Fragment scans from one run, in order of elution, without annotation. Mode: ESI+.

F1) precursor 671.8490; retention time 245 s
m/z,RelativeIntensity
136.074,5693
171.150,5078
199.142,9814
362.208,4910
491.251,8491
491.755,6987
492.252,1804
546.246,2759
547.244,1458
572.780,10000
573.285,5142
573.786,2654
635.281,2256
671.849,3286

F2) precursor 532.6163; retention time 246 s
m/z,RelativeIntensity
89.058,1343
133.085,848
166.089,423
177.110,578
303.165,376
305.157,528
393.206,735
437.233,1064
481.258,1122
482.263,502
525.288,833
530.609,4280
530.946,2222
532.616,10000

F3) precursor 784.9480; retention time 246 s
m/z,RelativeIntensity
87.042,1285
89.057,2290
133.085,10000
177.111,6001
261.134,1249
265.163,2307
305.156,1964
393.209,1737
437.228,1538
525.295,1837
629.268,1213
776.440,1829
776.947,4199
777.442,2208

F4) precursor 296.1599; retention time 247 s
m/z,RelativeIntensity
96.080,957
110.058,2930
124.074,10000
125.081,4797
126.089,1078
136.075,1161
164.070,2150
180.100,1383
211.122,1611
225.137,1161
271.142,823
283.143,1532
285.159,4858
286.164,1019

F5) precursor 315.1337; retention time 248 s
m/z,RelativeIntensity
83.084,432
96.080,503
110.059,2605
111.062,382
124.075,4802
125.082,10000
126.089,4954
127.094,352
187.074,479
200.063,610
201.071,318
206.048,355
253.085,308
298.094,308

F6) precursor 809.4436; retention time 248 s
m/z,RelativeIntensity
89.060,823
133.084,1678
134.089,707
177.111,2139
305.157,602
525.284,602
591.324,1431
592.315,945
613.301,745
798.445,1462
806.429,1177
806.934,1193
807.440,1790
809.443,10000

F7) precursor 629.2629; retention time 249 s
m/z,RelativeIntensity
343.164,4729
365.146,925
381.114,2223
382.116,1024
399.121,4290
400.125,1360
505.187,991
506.196,10000
507.199,2410
524.206,1215
591.318,2971
592.325,1538
622.026,1370
629.265,9380

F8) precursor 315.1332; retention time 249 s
m/z,RelativeIntensity
96.079,386
106.065,776
110.058,4961
124.075,9873
125.082,10000
126.090,7109
127.094,669
196.096,430
200.068,513
218.075,732
236.056,571
249.152,439
253.090,884
256.120,405

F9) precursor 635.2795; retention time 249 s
m/z,RelativeIntensity
343.164,4944
344.163,1039
345.155,1137
387.130,10000
388.134,2708
389.140,1606
468.223,1704
507.196,800
512.215,7744
513.218,1893
591.319,3735
592.321,904
613.300,1600
635.280,8750

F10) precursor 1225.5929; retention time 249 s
m/z,RelativeIntensity
591.318,1897
592.325,1031
593.334,778
594.334,363
613.301,4136
614.303,1400
615.309,754
629.262,381
631.283,266
635.282,10000
636.287,4080
637.294,1154
638.291,482
1225.600,1318

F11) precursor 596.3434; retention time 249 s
m/z,RelativeIntensity
343.165,4736
344.171,10000
345.172,4973
346.175,628
467.238,258
468.247,1571
469.254,1313
470.262,872
471.268,222
593.328,2329
594.333,760

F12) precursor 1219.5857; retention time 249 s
m/z,RelativeIntensity
591.318,10000
592.320,3914
593.327,1004
613.303,940
614.299,396
629.269,1177
630.271,457
635.282,2842
636.279,409
1219.578,1337

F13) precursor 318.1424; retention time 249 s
m/z,RelativeIntensity
83.085,878
98.059,800
110.059,5190
111.062,1032
124.074,9209
125.082,10000
126.089,7485
127.096,1071
228.096,1013
245.129,1099
246.133,878
257.126,848
263.109,887
287.131,771

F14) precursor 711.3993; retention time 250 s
m/z,RelativeIntensity
199.142,1505
199.178,4126
227.174,10000
228.178,2839
326.242,9390
327.247,1360
397.317,1616
417.719,1428
425.312,4531
489.308,1957
499.251,1440
588.375,3423
589.374,1186
711.399,3540

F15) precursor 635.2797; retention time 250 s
m/z,RelativeIntensity
343.164,3767
345.152,1227
365.143,1101
387.129,10000
388.137,2512
389.146,1390
468.224,1749
511.197,995
512.214,6816
513.220,2139
514.220,1027
591.321,2812
615.283,1096
635.282,6377

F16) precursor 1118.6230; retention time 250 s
m/z,RelativeIntensity
425.309,854
513.238,572
531.259,8643
532.265,1761
588.380,694
589.359,923
591.313,4126
592.319,1289
593.318,931
594.333,984
613.296,969
629.257,663
694.324,1228
1118.625,10000

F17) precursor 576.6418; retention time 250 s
m/z,RelativeIntensity
89.059,1920
133.085,1526
177.112,1040
180.097,571
303.167,765
305.158,1177
349.184,597
393.207,536
437.237,1554
525.286,1115
569.320,1133
574.637,4328
574.968,2890
576.642,10000

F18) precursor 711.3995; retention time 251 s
m/z,RelativeIntensity
133.083,1555
199.180,2460
227.174,10000
326.245,6973
327.247,1791
362.206,1699
397.312,1284
425.314,4783
475.292,1682
489.306,1592
560.375,1510
588.372,3074
709.319,1094
711.397,3870

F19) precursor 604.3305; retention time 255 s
m/z,RelativeIntensity
89.058,4138
133.084,9653
180.104,2881
291.165,1886
303.131,1927
303.170,10000
304.174,1968
480.218,2537
481.271,2739
482.239,6187
569.308,1907
587.283,2069
588.298,2778
604.325,5254

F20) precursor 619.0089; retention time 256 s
m/z,RelativeIntensity
373.176,2783
374.177,429
464.216,2944
465.225,2952
466.236,1023
477.996,312
496.244,648
497.253,1631
498.251,416
540.009,568
589.302,10000
590.304,2087
591.313,824
617.242,358

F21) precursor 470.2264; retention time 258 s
m/z,RelativeIntensity
138.052,239
162.092,209
180.100,1011
273.148,227
284.134,353
299.141,221
309.130,235
317.149,284
327.131,251
329.214,278
345.144,10000
346.149,1859
347.151,490
468.311,426

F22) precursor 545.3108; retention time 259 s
m/z,RelativeIntensity
271.145,2756
297.159,4143
298.165,1403
299.171,814
406.211,1838
418.211,889
419.223,4727
420.230,3284
421.236,10000
422.200,470
422.238,3062
423.242,1011
543.294,623
545.312,2161

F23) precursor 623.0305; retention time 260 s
m/z,RelativeIntensity
373.176,2384
393.970,1294
413.974,925
415.971,1000
455.985,1045
464.218,2001
465.224,2060
466.232,1561
475.993,1657
477.989,3237
540.005,8212
558.017,2334
589.299,938
623.032,10000

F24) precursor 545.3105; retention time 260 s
m/z,RelativeIntensity
271.144,2285
297.160,3008
298.164,2649
351.127,541
404.200,635
406.212,1028
418.210,570
419.220,4287
420.224,3596
421.235,10000
422.240,2920
423.239,883
543.290,548
545.313,1569

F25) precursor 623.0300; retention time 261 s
m/z,RelativeIntensity
331.951,773
351.959,558
393.973,1545
413.972,841
415.973,1249
455.991,1485
464.216,892
465.225,587
475.995,1533
477.988,3758
540.007,8811
541.009,1066
558.017,2734
623.032,10000

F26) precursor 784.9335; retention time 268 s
m/z,RelativeIntensity
199.179,2917
227.175,7642
326.243,10000
327.245,1670
425.312,7441
426.315,2052
475.291,2339
489.307,3882
491.250,2035
560.383,2291
572.784,1862
588.374,5298
589.380,2612
784.935,8657

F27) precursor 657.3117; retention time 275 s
m/z,RelativeIntensity
180.100,10000
181.104,2407
280.119,1219
301.151,1355
303.170,5415
308.111,4919
309.116,1102
414.202,1931
468.213,1726
472.209,1504
529.219,1591
530.247,1071
532.230,3125
533.227,1627

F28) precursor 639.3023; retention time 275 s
m/z,RelativeIntensity
166.084,1407
180.100,10000
181.102,1289
293.148,1165
301.154,2061
303.169,6748
304.170,1092
305.111,1356
308.113,1160
343.163,1760
347.161,2469
398.205,2190
430.193,1320
512.235,1661

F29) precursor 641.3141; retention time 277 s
m/z,RelativeIntensity
124.074,1891
180.100,10000
208.095,2517
293.148,3491
301.153,2910
303.169,4873
304.176,1936
305.112,2690
305.147,2300
308.111,5698
393.165,1646
398.206,4917
514.209,2291
639.297,1646

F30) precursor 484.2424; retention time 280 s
m/z,RelativeIntensity
166.087,362
187.149,385
219.099,378
271.106,342
283.125,432
285.118,492
299.132,330
300.139,389
301.154,299
345.146,1620
346.143,417
359.159,10000
360.161,2627
361.159,385

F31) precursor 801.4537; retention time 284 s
m/z,RelativeIntensity
180.101,1661
209.127,1595
291.168,1510
303.170,10000
304.172,1605
374.206,1318
375.206,800
387.216,1212
499.293,3918
500.296,1381
511.290,9546
512.294,3000
676.367,1500
677.367,746

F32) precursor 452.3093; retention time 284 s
m/z,RelativeIntensity
95.059,500
110.069,1432
159.115,623
211.147,870
339.185,514
370.284,856
373.281,589
379.297,534
388.301,1561
391.296,1089
406.305,10000
407.306,3289
408.308,876
452.312,6025

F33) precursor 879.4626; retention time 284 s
m/z,RelativeIntensity
136.074,428
299.131,467
326.244,618
549.234,441
587.276,533
588.287,526
589.311,848
590.290,750
631.306,2671
632.317,875
754.376,1342
755.380,776
877.458,461
879.468,10000

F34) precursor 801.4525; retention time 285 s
m/z,RelativeIntensity
148.110,632
180.100,1860
209.127,1307
291.169,879
303.169,8950
304.173,1654
374.207,1664
387.215,1312
499.290,3120
500.292,1010
511.290,10000
512.295,3403
513.296,471
676.371,1360

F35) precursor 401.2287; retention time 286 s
m/z,RelativeIntensity
124.074,1472
148.111,1208
166.084,5918
167.089,835
168.100,603
180.101,10000
181.102,1054
254.150,1521
276.146,2141
303.170,2499
374.204,1760
387.214,4734
388.218,1194
398.340,625

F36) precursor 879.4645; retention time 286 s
m/z,RelativeIntensity
166.082,720
245.115,1505
429.213,803
463.266,609
464.215,877
490.307,609
522.242,674
589.312,1034
631.320,3306
632.317,1505
755.385,1311
756.379,997
877.461,877
879.466,10000

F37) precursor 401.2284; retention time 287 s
m/z,RelativeIntensity
124.075,832
148.111,924
166.084,3376
168.100,555
180.101,4480
181.105,625
254.153,1065
276.147,968
303.170,1851
374.205,1227
387.215,2286
388.218,611
398.341,10000
399.346,6738

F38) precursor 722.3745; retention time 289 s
m/z,RelativeIntensity
180.102,3115
285.155,718
286.159,794
295.128,1539
303.170,4993
304.168,789
307.134,1039
309.143,7144
310.147,761
432.211,10000
433.216,2437
473.215,593
597.288,1506
598.293,1180

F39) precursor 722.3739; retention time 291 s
m/z,RelativeIntensity
180.102,3147
295.125,1810
303.169,4519
304.170,917
309.145,7095
310.147,1136
361.280,800
379.293,1355
420.216,1599
432.211,10000
433.214,1566
472.213,833
473.223,757
597.287,1161

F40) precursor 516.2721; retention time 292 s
m/z,RelativeIntensity
103.037,450
142.937,207
162.023,230
162.111,10000
163.115,1051
313.161,823
355.173,300
457.196,1150
458.206,208

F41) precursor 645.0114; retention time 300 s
m/z,RelativeIntensity
111.079,3438
180.104,3642
303.177,3181
310.095,3335
329.138,3128
516.236,4156
517.229,10000
582.846,3951
598.272,3385
622.016,3438
641.372,4309
643.305,3847
643.343,5590
645.019,9694

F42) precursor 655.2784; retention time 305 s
m/z,RelativeIntensity
180.100,665
237.118,715
238.109,2168
239.112,1080
259.109,472
301.151,1359
302.154,829
313.155,708
343.170,529
357.150,508
387.230,479
482.223,644
653.257,594
655.278,10000

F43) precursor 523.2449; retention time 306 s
m/z,RelativeIntensity
119.083,791
181.119,681
193.122,3308
217.120,760
233.151,1442
257.154,1937
299.200,7026
300.202,2072
303.158,1606
327.194,4438
328.196,1191
345.206,10000
346.209,2067
402.207,846

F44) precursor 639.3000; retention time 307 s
m/z,RelativeIntensity
180.102,800
281.126,673
289.151,830
301.154,8535
302.154,2896
303.161,1309
345.147,935
346.147,1279
366.132,726
371.156,830
413.169,3201
418.227,591
431.182,10000
432.182,1301

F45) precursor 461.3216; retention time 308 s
m/z,RelativeIntensity
151.074,251
194.118,212
221.135,222
253.191,163
287.144,217
295.156,181
339.101,171
379.211,158
409.269,178
441.273,238
446.199,181
458.317,251
459.274,251
461.323,10000

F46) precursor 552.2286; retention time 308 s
m/z,RelativeIntensity
166.083,1072
180.101,1241
303.170,923
395.227,4636
413.234,10000
414.236,2778
431.241,3020
432.248,954
493.192,9751
494.196,2159
511.204,9526
512.208,2764
513.198,1154
529.213,1938

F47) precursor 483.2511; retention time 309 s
m/z,RelativeIntensity
103.038,497
110.070,614
162.111,10000
163.114,1205
189.162,381
193.120,678
245.149,377
299.200,1281
322.151,354
327.195,1126
340.155,369
424.175,897
426.183,362
429.320,422

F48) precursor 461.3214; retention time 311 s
m/z,RelativeIntensity
85.027,376
149.090,203
162.111,10000
163.112,817
252.141,206
290.211,274
298.146,990
316.156,412
400.177,1071
461.321,1909

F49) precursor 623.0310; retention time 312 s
m/z,RelativeIntensity
331.955,829
351.960,522
353.957,745
393.968,1595
413.975,1021
415.972,882
455.986,1228
457.982,620
475.993,1947
477.987,2753
540.006,7780
541.006,1191
558.015,2600
623.032,10000

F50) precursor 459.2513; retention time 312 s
m/z,RelativeIntensity
103.038,730
132.011,233
162.110,10000
163.113,856
215.106,332
252.141,435
298.147,1064
316.158,453
400.176,975

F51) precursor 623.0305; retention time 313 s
m/z,RelativeIntensity
180.100,431
331.960,710
351.958,530
393.971,1531
413.980,723
415.970,1046
455.987,1497
475.990,1910
477.989,2088
540.005,8878
541.010,1038
542.014,515
558.014,2699
623.031,10000

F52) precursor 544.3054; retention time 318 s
m/z,RelativeIntensity
102.093,486
124.073,430
162.111,10000
180.100,3779
181.106,502
255.148,442
257.164,569
297.158,673
298.169,430
303.166,1203
341.190,526
419.219,406
485.230,1191
486.232,546

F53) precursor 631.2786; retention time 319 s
m/z,RelativeIntensity
180.101,2076
329.118,5952
330.122,1593
347.127,8428
348.131,2534
359.123,1387
365.136,8696
366.140,1575
377.138,1393
452.185,2322
506.196,2045
508.210,4104
509.216,1305
631.282,10000

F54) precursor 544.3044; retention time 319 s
m/z,RelativeIntensity
162.111,10000
180.101,7739
181.103,839
246.153,757
255.146,767
298.168,894
303.171,2235
329.119,1086
330.123,794
347.130,1295
365.136,1843
420.228,1086
475.340,1259
476.349,1068

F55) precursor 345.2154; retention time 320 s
m/z,RelativeIntensity
146.058,5469
147.053,2812
160.062,1292
161.069,1547
162.054,1616
170.058,1476
184.074,3335
185.073,2064
216.065,1420
219.075,1488
284.200,5425
285.195,10000
286.198,2194
345.218,1746

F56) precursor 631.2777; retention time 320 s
m/z,RelativeIntensity
180.100,2671
329.116,8218
331.134,1346
347.128,9707
349.148,2170
365.140,6401
366.144,1942
367.153,2510
452.178,1412
454.201,3186
506.198,1442
508.213,6484
510.225,1442
631.280,10000

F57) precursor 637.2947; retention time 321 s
m/z,RelativeIntensity
224.065,3818
313.152,1771
335.134,10000
337.149,2167
347.133,8047
348.130,3208
365.132,1376
387.127,2502
509.212,1548
512.227,2090
619.305,2554
620.316,1599
634.300,3120
637.299,2993

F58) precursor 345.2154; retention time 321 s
m/z,RelativeIntensity
146.059,4182
147.055,3003
161.070,1467
170.059,1282
180.100,1289
184.074,3740
185.071,1718
199.086,1475
206.066,1141
219.075,1798
284.201,3804
285.196,10000
286.200,1732
345.216,1318

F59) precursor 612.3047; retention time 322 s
m/z,RelativeIntensity
180.101,3386
181.104,408
202.083,1349
303.170,7852
304.172,1644
313.152,10000
314.154,1177
325.152,6558
326.155,768
468.248,1114
469.249,378
490.231,1196
508.211,679
593.334,409

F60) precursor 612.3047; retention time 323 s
m/z,RelativeIntensity
180.101,3262
202.083,1257
303.170,7690
304.172,1873
313.152,10000
314.155,1364
325.151,7183
326.155,823
365.135,355
468.248,1146
469.254,411
490.231,1145
508.212,667
593.334,528

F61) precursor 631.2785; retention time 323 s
m/z,RelativeIntensity
180.100,2866
303.168,1790
329.118,3521
330.117,865
347.128,7607
348.129,1376
365.138,5977
366.143,1298
377.135,997
452.182,1370
506.195,1301
508.212,4004
509.215,1472
631.280,10000

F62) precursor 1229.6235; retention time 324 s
m/z,RelativeIntensity
615.315,6909
616.318,3040
617.319,1011
631.281,1385
632.285,977
633.290,668
637.298,10000
638.303,3633
639.306,526
1224.614,533
1225.617,6240
1226.625,3684
1227.619,1786
1229.611,1060

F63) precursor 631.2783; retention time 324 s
m/z,RelativeIntensity
180.100,3286
303.172,1428
329.117,3857
330.119,925
347.128,7358
348.129,1549
365.138,6885
366.141,1382
377.138,942
452.184,1658
506.197,2186
508.210,5146
509.211,905
631.281,10000

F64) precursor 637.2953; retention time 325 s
m/z,RelativeIntensity
180.100,1272
224.065,4402
313.152,2502
335.133,10000
336.138,1664
347.133,5361
348.135,1913
353.147,1949
387.128,4670
510.225,2115
512.214,2590
617.292,4414
618.296,1610
637.298,6885

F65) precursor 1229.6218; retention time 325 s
m/z,RelativeIntensity
615.317,8809
616.323,3633
617.289,1127
617.325,1053
631.285,2311
632.286,718
633.290,1077
637.294,10000
638.299,4807
639.313,1641
1225.621,6294
1226.621,2686
1227.612,2024
1229.634,1053

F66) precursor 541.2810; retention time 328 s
m/z,RelativeIntensity
142.937,952
162.111,10000
180.099,1176
344.166,1152
358.192,2312
416.200,4192
417.204,2654
418.209,2637
419.208,681
441.331,1616
442.347,750
459.344,5962
460.349,944
485.227,975

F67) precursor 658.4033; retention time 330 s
m/z,RelativeIntensity
162.112,10000
162.186,806
163.113,1267
180.101,1257
356.244,1354
368.241,1161
372.213,1488
472.236,902
474.251,1075
597.254,720
621.274,701
655.259,1036
656.377,701
658.405,2927

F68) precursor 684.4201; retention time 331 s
m/z,RelativeIntensity
144.101,900
162.110,10000
163.115,850
180.102,1765
303.168,2257
323.179,617
380.244,721
382.261,1357
394.257,970
500.261,905
564.265,2242
565.273,662
682.404,1860
684.421,4187

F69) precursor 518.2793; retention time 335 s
m/z,RelativeIntensity
109.095,498
395.225,1915
396.227,498
413.236,5947
414.237,898
415.242,635
431.244,10000
432.250,2218
433.245,493
449.254,4346
450.256,1262
467.267,826
473.287,382
516.375,418

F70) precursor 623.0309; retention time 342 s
m/z,RelativeIntensity
290.926,419
331.956,590
351.961,462
393.970,1480
413.974,1343
415.973,951
455.988,2036
457.983,644
475.993,1926
477.989,3453
540.007,7462
541.005,1071
558.015,2806
623.033,10000

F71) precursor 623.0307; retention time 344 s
m/z,RelativeIntensity
331.952,996
351.959,484
393.970,1572
413.976,1227
415.971,935
455.990,1231
457.986,630
475.990,1344
477.990,2948
478.987,489
540.007,9473
541.003,930
558.015,2833
623.031,10000

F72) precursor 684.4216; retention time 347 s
m/z,RelativeIntensity
144.103,415
162.111,10000
163.115,646
180.101,553
181.103,254
303.166,381
323.181,449
382.262,1120
383.263,584
394.257,508
398.235,736
437.193,356
500.261,460
684.419,2563

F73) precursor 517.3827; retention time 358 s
m/z,RelativeIntensity
413.238,1765
414.239,779
431.246,7578
432.252,2161
433.250,847
449.257,10000
450.262,3875
451.270,690
467.267,6108
468.264,902
487.382,885
488.368,774
515.370,1665
517.384,9600

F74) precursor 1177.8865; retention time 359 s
m/z,RelativeIntensity
339.268,234
357.278,7129
358.282,1788
359.284,216
375.289,3538
376.293,902
393.300,623
767.583,1050
768.588,500
785.594,10000
786.597,5034
787.601,1514
788.603,241

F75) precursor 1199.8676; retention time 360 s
m/z,RelativeIntensity
415.282,7251
416.285,1812
417.288,259
433.293,1223
434.296,336
608.420,271
608.922,203
807.576,10000
808.580,5010
809.583,1484
810.583,269

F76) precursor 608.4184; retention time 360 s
m/z,RelativeIntensity
339.268,442
357.278,10000
358.280,2449
359.282,321
403.268,495
412.272,715
421.276,486
421.779,306
431.249,399
449.255,667
467.267,490
599.409,411
599.916,417
608.419,1403

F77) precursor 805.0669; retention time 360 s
m/z,RelativeIntensity
357.278,476
413.266,504
415.281,10000
416.285,2080
417.290,242
433.292,1606
434.294,306
608.420,2561
608.921,1730
609.424,806
609.925,307

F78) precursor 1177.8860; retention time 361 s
m/z,RelativeIntensity
339.267,300
357.278,10000
358.281,2778
359.285,404
375.289,4778
376.292,1198
393.301,765
767.584,1064
768.583,495
783.580,208
785.594,8105
786.598,4541
787.599,1294
788.605,286

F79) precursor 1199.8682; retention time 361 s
m/z,RelativeIntensity
413.267,968
415.282,8281
416.286,2125
417.287,376
433.293,1467
434.293,332
608.425,216
805.559,245
807.576,10000
808.580,5244
809.583,1299
810.587,246

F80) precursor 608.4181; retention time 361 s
m/z,RelativeIntensity
243.209,338
339.264,389
357.278,10000
358.283,3032
403.265,740
403.766,352
411.267,580
412.273,1041
412.774,393
421.276,447
431.244,350
449.259,723
467.266,440
608.422,1107

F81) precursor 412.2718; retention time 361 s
m/z,RelativeIntensity
81.069,410
107.084,500
109.099,432
147.114,431
189.164,446
209.151,371
215.178,668
221.152,370
247.166,947
275.203,399
339.268,659
357.278,10000
358.279,2517
359.282,420

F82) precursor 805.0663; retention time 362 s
m/z,RelativeIntensity
357.279,354
413.265,1482
414.268,432
415.281,10000
416.286,2007
417.290,257
433.291,1498
434.296,353
608.417,1482
608.921,1172
609.423,477
609.920,201

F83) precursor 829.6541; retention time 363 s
m/z,RelativeIntensity
299.259,612
339.267,606
357.277,10000
358.281,3240
365.321,706
375.294,572
383.329,7031
384.333,1738
401.339,4502
402.347,726
419.354,704
437.264,2119
440.276,1184
823.554,523

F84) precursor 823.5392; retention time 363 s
m/z,RelativeIntensity
357.277,2969
365.318,555
383.330,2045
385.220,424
401.345,1272
431.245,1473
437.262,609
447.242,424
449.259,1240
467.271,1425
608.923,810
627.393,832
821.524,875
823.539,10000

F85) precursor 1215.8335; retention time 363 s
m/z,RelativeIntensity
357.277,1558
785.588,1404
820.443,323
821.526,1071
822.518,662
823.543,10000
824.547,4966
825.548,2072
826.527,562
827.534,726
829.563,938
830.575,371
1215.843,323

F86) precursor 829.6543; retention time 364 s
m/z,RelativeIntensity
215.172,1241
355.267,927
357.280,10000
358.284,1786
359.286,774
365.314,793
383.331,7920
384.332,3362
401.340,4841
402.343,1661
419.349,1661
422.270,1127
437.265,1843
440.272,1337

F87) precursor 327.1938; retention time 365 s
m/z,RelativeIntensity
192.090,814
197.135,760
207.115,1273
211.106,1102
213.089,630
223.072,582
229.103,760
235.112,5176
238.099,10000
239.103,1567
243.117,822
253.121,7202
254.126,767
291.173,616

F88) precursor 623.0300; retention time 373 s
m/z,RelativeIntensity
291.940,491
331.951,636
351.959,742
393.972,1757
413.975,964
415.974,1325
455.985,1231
475.991,1253
477.990,3154
540.004,8789
541.010,984
558.016,3287
559.018,524
623.033,10000

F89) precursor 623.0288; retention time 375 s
m/z,RelativeIntensity
289.942,649
331.950,707
351.960,888
393.970,1745
413.977,1195
415.972,1308
455.985,1805
475.992,2015
477.991,3269
540.006,9521
541.010,1052
558.016,3333
621.383,551
623.032,10000

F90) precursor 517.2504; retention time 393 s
m/z,RelativeIntensity
104.107,1029
184.073,1263
250.138,554
313.272,603
367.149,830
382.183,1157
412.142,1284
459.250,1541
460.253,561
499.167,1278
499.240,4287
500.241,2705
515.334,1115
517.254,10000

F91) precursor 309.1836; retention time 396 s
m/z,RelativeIntensity
81.068,573
95.082,811
133.063,594
161.059,629
193.122,768
209.096,1279
217.122,1782
231.140,768
237.090,2515
238.097,1921
257.149,1356
294.159,10000
295.163,2773
296.177,650

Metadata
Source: Homo sapiens
Instrument: maXis
Preparation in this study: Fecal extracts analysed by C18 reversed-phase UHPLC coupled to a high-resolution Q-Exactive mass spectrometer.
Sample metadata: material: feces; clinical group: ulcerative colitis
Dataset: IBD Severity Part 2 Human Samples
Tags: Human, IBD, Fecal, Serum
